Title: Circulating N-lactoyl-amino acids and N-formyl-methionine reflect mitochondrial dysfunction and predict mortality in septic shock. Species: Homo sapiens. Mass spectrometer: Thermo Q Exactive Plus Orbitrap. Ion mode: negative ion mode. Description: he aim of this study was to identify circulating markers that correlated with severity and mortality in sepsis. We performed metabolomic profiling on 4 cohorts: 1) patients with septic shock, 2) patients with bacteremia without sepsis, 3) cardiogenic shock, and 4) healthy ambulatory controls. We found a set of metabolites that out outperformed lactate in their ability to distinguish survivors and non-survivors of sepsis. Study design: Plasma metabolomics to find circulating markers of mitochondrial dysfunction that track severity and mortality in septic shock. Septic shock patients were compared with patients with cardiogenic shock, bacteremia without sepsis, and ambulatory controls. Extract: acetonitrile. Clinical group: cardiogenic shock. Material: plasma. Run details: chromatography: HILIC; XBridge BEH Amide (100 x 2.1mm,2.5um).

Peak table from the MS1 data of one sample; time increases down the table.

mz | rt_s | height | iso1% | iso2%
73.030 | 169 | 5.7e5 | - | -
113.024 | 169 | 4.8e5 | - | -
245.221 | 169 | 3.1e5 | 21 | -
423.141 | 169 | 2.6e5 | - | -
131.035 | 169 | 2.3e5 | - | -
265.056 | 169 | 1.9e5 | - | -
336.120 | 169 | 1.8e5 | - | -
252.011 | 169 | 1.4e5 | - | -
747.305 | 169 | 1.4e5 | - | -
363.156 | 169 | 1.2e5 | - | -
429.161 | 169 | 8.1e4 | - | -
119.035 | 170 | 5.3e5 | - | -
169.012 | 170 | 2.2e5 | - | -
563.021 | 170 | 1.8e5 | - | -
167.034 | 170 | 1.5e5 | - | -
125.024 | 170 | 8.8e4 | - | -
549.011 | 170 | 7.7e4 | - | -
918.544 | 170 | 7.5e4 | - | -
71.014 | 171 | 1.5e5 | - | -
87.000 | 171 | 8.5e4 | - | -
451.080 | 171 | 6.6e4 | - | -
105.019 | 171 | 5.5e4 | - | -
840.183 | 171 | 5.5e4 | - | -
94.005 | 171 | 5.5e4 | - | -
245.231 | 171 | 5.4e4 | - | -
129.019 | 172 | 9.1e5 | - | -
197.007 | 172 | 1.8e5 | - | -
632.082 | 172 | 1.3e5 | 49 | -
692.528 | 172 | 1.2e5 | - | -
274.987 | 172 | 9.3e4 | - | -
135.971 | 172 | 7.2e4 | - | -
483.062 | 172 | 4.9e4 | - | -
134.061 | 173 | 4.8e5 | - | -
114.936 | 173 | 1.7e5 | - | -
99.009 | 173 | 1.4e5 | - | -
245.043 | 173 | 8.2e4 | - | -
234.976 | 173 | 8.2e4 | - | -
368.922 | 173 | 7.4e4 | - | -
284.268 | 173 | 6.1e4 | - | -
314.057 | 173 | 5.2e4 | - | -
89.990 | 173 | 4.7e4 | - | -
337.039 | 173 | 4.6e4 | - | -
200.017 | 175 | 9.5e4 | - | -
837.165 | 175 | 9.0e4 | - | -
172.022 | 175 | 8.3e4 | - | -
71.050 | 175 | 7.8e4 | - | -
177.971 | 175 | 5.4e4 | - | -
172.040 | 175 | 4.6e4 | - | -
132.075 | 175 | 4.5e4 | - | -
156.001 | 175 | 4.3e4 | - | -
424.152 | 176 | 9.0e5 | 31 | -
94.981 | 176 | 5.0e5 | - | -
330.109 | 176 | 2.5e5 | - | -
86.025 | 176 | 1.9e5 | - | -
839.181 | 176 | 1.7e5 | - | -
199.088 | 176 | 1.6e5 | - | -
155.071 | 176 | 1.3e5 | - | -
180.055 | 176 | 1.2e5 | - | -
309.102 | 176 | 1.0e5 | - | -
173.082 | 176 | 5.3e4 | - | -
143.035 | 176 | 5.3e4 | - | -
110.036 | 176 | 5.3e4 | - | -
328.100 | 176 | 5.2e4 | - | -
558.198 | 176 | 4.7e4 | - | -
355.091 | 177 | 3.6e5 | 19 | -
721.106 | 177 | 3.3e5 | 29 | 21
755.313 | 177 | 2.7e5 | 42 | -
341.081 | 177 | 2.3e5 | - | -
465.144 | 177 | 2.2e5 | - | -
631.252 | 177 | 1.3e5 | - | -
207.103 | 177 | 1.0e5 | - | -
491.157 | 177 | 9.1e4 | - | -
373.127 | 177 | 8.3e4 | - | -
87.000 | 177 | 7.9e4 | - | -
91.040 | 177 | 6.7e4 | - | -
302.042 | 177 | 6.5e4 | - | -
343.070 | 177 | 6.2e4 | - | -
123.056 | 177 | 6.0e4 | - | -
80.917 | 177 | 3.8e4 | - | -
154.062 | 177 | 3.8e4 | - | -
741.325 | 178 | 5.7e5 | - | -
845.168 | 178 | 4.1e5 | 35 | 23
98.025 | 178 | 3.2e5 | - | -
245.223 | 178 | 2.7e5 | - | -
84.009 | 178 | 2.4e5 | - | -
753.298 | 178 | 2.2e5 | 59 | -
170.997 | 178 | 2.0e5 | - | -
670.064 | 178 | 1.6e5 | - | -
245.069 | 178 | 1.3e5 | - | -
629.235 | 178 | 1.3e5 | 52 | -
284.088 | 178 | 1.2e5 | - | -
262.039 | 178 | 1.1e5 | - | -
385.141 | 178 | 8.1e4 | - | -
86.983 | 178 | 7.5e4 | - | -
283.109 | 178 | 7.5e4 | - | -
125.900 | 178 | 7.3e4 | - | -
117.052 | 178 | 7.0e4 | - | -
197.072 | 178 | 6.4e4 | - | -
178.131 | 178 | 6.4e4 | - | -
499.291 | 178 | 6.4e4 | - | -
